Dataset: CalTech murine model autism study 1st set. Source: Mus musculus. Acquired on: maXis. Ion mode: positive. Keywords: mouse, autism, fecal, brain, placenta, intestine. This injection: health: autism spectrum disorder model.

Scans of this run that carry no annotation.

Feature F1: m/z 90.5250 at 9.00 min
78.9977:27 79.0164:22 87.0026:63 88.0037:100 89.0006:16

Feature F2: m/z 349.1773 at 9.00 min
99.1180:4 136.0573:5 153.0162:6 164.9808:5 168.0903:3 173.9522:4 183.9991:6 184.0732:11 199.9243:4 211.1302:7 227.0521:5 231.0532:5 238.8763:4 246.8951:4 259.9342:4 293.9395:7 296.8766:5 306.0081:5 306.8733:4 309.1320:4 325.8885:4 327.8797:4 333.1631:5 343.2876:6 347.1823:8 349.1734:100

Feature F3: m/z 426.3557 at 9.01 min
85.0291:9 85.0997:6 125.1279:7 126.0527:5 163.0137:7 178.0387:8 184.0700:6 192.9561:7 194.9280:5 209.9333:7 216.9850:6 228.9698:5 232.0423:6 234.9601:5 252.0473:5 255.1642:7 256.0942:7 263.1689:6 265.2563:11 282.9361:5 294.0088:7 301.1357:6 323.8792:6 332.7987:9 340.1831:5 382.2271:7 386.7837:6 426.3568:100

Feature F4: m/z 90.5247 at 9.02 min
78.9993:41 79.0169:33 82.9949:7 87.0035:100 88.0020:47 88.0211:28 88.1147:18 89.0021:11

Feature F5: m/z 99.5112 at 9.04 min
74.9390:13 77.9985:30 79.0017:17 87.0035:100 88.0035:61 90.9482:16 96.0086:99 97.0065:57 97.0255:21

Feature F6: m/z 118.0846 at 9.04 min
94.9389:4 97.0138:7 118.0846:100

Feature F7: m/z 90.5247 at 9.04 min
77.9981:24 79.0019:16 79.0161:18 86.9751:4 87.0027:100 87.0793:12 87.1067:6 88.0024:28

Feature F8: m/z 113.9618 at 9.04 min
83.0600:36 90.0023:51 90.9415:25 99.0068:56 100.0028:51 102.0108:47 108.0126:54 111.0094:100 113.9633:81

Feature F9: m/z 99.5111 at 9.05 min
78.9967:19 86.9994:26 88.0023:87 96.0063:44 97.0084:100 97.0261:20 97.9960:29

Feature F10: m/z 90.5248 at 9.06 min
77.9974:28 79.0189:19 79.9955:11 82.9972:10 87.0038:79 87.0368:12 88.0028:100 88.0221:13

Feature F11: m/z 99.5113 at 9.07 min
78.9963:12 87.0035:87 88.0022:31 97.0113:100

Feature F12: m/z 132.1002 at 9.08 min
79.0033:13 86.0942:60 100.9443:7 111.0216:31 120.0247:11 120.9632:8 123.9633:9 132.1005:100

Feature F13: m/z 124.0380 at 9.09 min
78.0312:2 99.9448:1 100.0307:1 100.9167:1 100.9478:2 102.9544:1 109.0339:2 112.9553:1 113.9628:4 115.9602:1 124.0374:100

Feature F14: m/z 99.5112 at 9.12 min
87.0037:44 88.0034:23 89.0028:25 93.9536:19 97.0102:100

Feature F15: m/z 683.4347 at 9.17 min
80.9466:5 124.0779:8 184.0744:13 200.1120:4 231.0034:4 275.1039:4 283.1045:4 331.1678:5 363.2782:4 419.2251:5 426.1947:6 526.2113:5 536.1984:4 569.2465:5 582.1396:4 597.3230:5 597.3653:5 612.8959:4 617.0566:4 623.2797:4 623.8920:5 625.7343:4 639.1589:4 657.2495:4 663.3950:6 680.4452:5 681.5163:4 683.4342:100

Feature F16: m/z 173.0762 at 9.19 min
89.9045:8 131.9301:15 132.9564:12 133.9265:6 135.9199:7 137.9635:8 139.9227:8 148.9543:18 153.9697:11 154.9338:12 161.9686:13 167.9770:11 173.0772:100

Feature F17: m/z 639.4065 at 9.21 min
75.0433:2 88.1013:2 135.1056:2 170.0882:2 173.1172:3 184.0726:11 199.0875:2 256.0298:2 273.9877:2 284.8896:2 315.1245:3 330.9995:2 341.2643:2 342.3039:3 349.8470:3 360.8768:2 366.0330:2 447.8226:3 448.7751:4 479.3640:3 513.2601:3 554.3030:3 556.7205:3 567.3035:2 586.9100:2 636.4698:2 637.3054:3 639.4077:100

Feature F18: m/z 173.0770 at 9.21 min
113.9392:5 125.9634:7 131.9293:11 132.0083:7 132.1043:8 132.8660:6 132.8870:4 132.9569:7 133.0667:6 133.9364:6 141.9516:10 149.9397:12 150.0095:6 154.9724:5 173.0770:100

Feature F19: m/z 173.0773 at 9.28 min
88.0788:5 90.8997:4 100.9409:6 113.9386:4 125.9590:5 128.1303:5 130.0645:12 130.9576:5 131.9247:10 132.0022:6 149.9380:6 149.9590:13 154.9568:5 160.0014:8 168.9973:4 173.0754:100

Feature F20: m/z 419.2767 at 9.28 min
82.9409:7 95.0811:6 121.0614:6 165.0520:6 174.9334:7 178.9615:8 180.9566:6 184.0766:6 200.0052:6 213.9418:5 215.9572:8 222.9766:7 237.0601:6 268.1481:6 271.1243:6 293.0954:7 294.1509:6 321.1567:5 370.8679:7 371.2607:16 379.2003:6 389.2551:9 390.2463:6 390.2904:6 399.7325:7 399.7776:8 417.0135:7 419.2747:100

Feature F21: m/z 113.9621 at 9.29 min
81.9945:35 93.9465:34 108.0261:27 108.9550:36 109.0155:42 113.9620:100

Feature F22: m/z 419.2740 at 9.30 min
114.9634:9 115.0009:8 129.0911:12 163.0114:10 181.0203:9 183.9234:10 184.0688:7 191.9684:8 196.9839:10 217.9449:9 240.0290:9 248.8722:7 267.2765:10 282.0650:9 294.8208:10 335.1602:10 352.9251:7 356.2667:11 360.1673:8 371.2496:10 372.8841:7 374.0097:9 378.7498:8 379.7564:13 385.6921:8 389.2587:9 399.7222:8 419.2778:100

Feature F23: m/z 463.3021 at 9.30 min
93.0687:9 133.0842:10 136.9340:9 184.0709:10 212.9739:14 229.0726:11 267.9827:9 270.8095:9 275.9597:10 299.0122:11 329.8089:9 334.9944:10 338.2033:10 340.9566:12 347.3808:10 349.7793:9 380.8866:10 389.8541:10 395.2402:12 408.6541:10 414.7438:9 419.4781:10 421.8312:9 425.6667:11 426.2506:10 441.6602:10 443.2956:10 463.3058:100

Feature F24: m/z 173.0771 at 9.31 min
116.9256:5 131.9311:14 132.9585:8 133.9278:6 138.8892:15 140.0352:8 142.9530:5 143.9738:7 148.9435:10 149.9387:12 151.9151:7 153.9562:15 155.9739:6 162.0058:11 173.0763:100

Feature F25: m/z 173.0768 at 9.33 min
111.9837:5 113.0133:7 116.9965:7 128.0958:8 130.0606:5 131.9278:4 132.0637:3 133.9277:12 142.9429:6 149.9344:12 149.9572:3 150.0158:6 151.9603:3 154.9674:4 156.8910:6 166.9998:6 173.0769:100

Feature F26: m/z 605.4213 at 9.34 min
174.0213:6 175.0674:5 184.0730:8 187.1190:5 188.9543:4 211.1431:7 245.0909:5 247.8686:4 255.1695:4 296.0708:5 304.9731:5 342.3033:4 344.8444:4 383.1659:4 389.1960:6 424.4927:5 443.2426:5 465.3431:5 518.2347:5 520.3076:9 528.0964:5 540.6933:5 546.6555:5 576.1002:8 583.6602:6 585.8775:4 603.5281:10 605.4235:100

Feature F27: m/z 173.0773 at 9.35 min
86.0941:7 97.9888:7 108.9582:5 113.9494:7 116.9730:5 117.0690:10 117.0980:7 123.1666:10 131.0630:7 131.9320:20 132.8744:7 132.9575:14 148.9400:6 149.9367:6 155.9579:6 158.9731:8 165.1601:6 173.0757:100

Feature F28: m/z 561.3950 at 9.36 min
86.0945:6 93.0689:10 101.0707:6 133.0858:8 196.9479:7 204.0048:6 240.2393:6 245.1564:7 247.2618:5 343.3098:5 372.2354:7 403.2442:10 416.7537:6 417.3364:6 423.2050:9 493.5674:7 498.3201:8 507.4924:6 519.4890:7 528.6848:6 536.1289:5 536.4896:6 538.8232:5 542.1449:7 548.2615:6 552.3748:6 558.3690:10 561.3998:100

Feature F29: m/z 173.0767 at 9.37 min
102.9465:4 114.0493:6 130.0545:8 130.9535:6 131.9311:14 132.9576:14 146.9893:3 149.0054:9 149.9319:7 150.9670:19 151.9057:7 153.9604:9 154.9630:8 168.0270:7 173.0758:100

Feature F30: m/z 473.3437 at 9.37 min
112.9899:3 124.9914:5 163.0134:7 190.9577:3 213.0081:4 215.0086:3 243.8260:4 267.2720:4 284.1504:4 298.9568:6 308.8865:5 316.9537:4 333.7804:5 335.0021:3 356.2115:4 388.8723:3 391.1621:4 392.2936:4 392.7308:7 400.8117:4 412.7928:4 413.2398:4 431.1015:5 444.6635:4 454.7129:9 456.2521:4 470.7399:5 473.3441:100
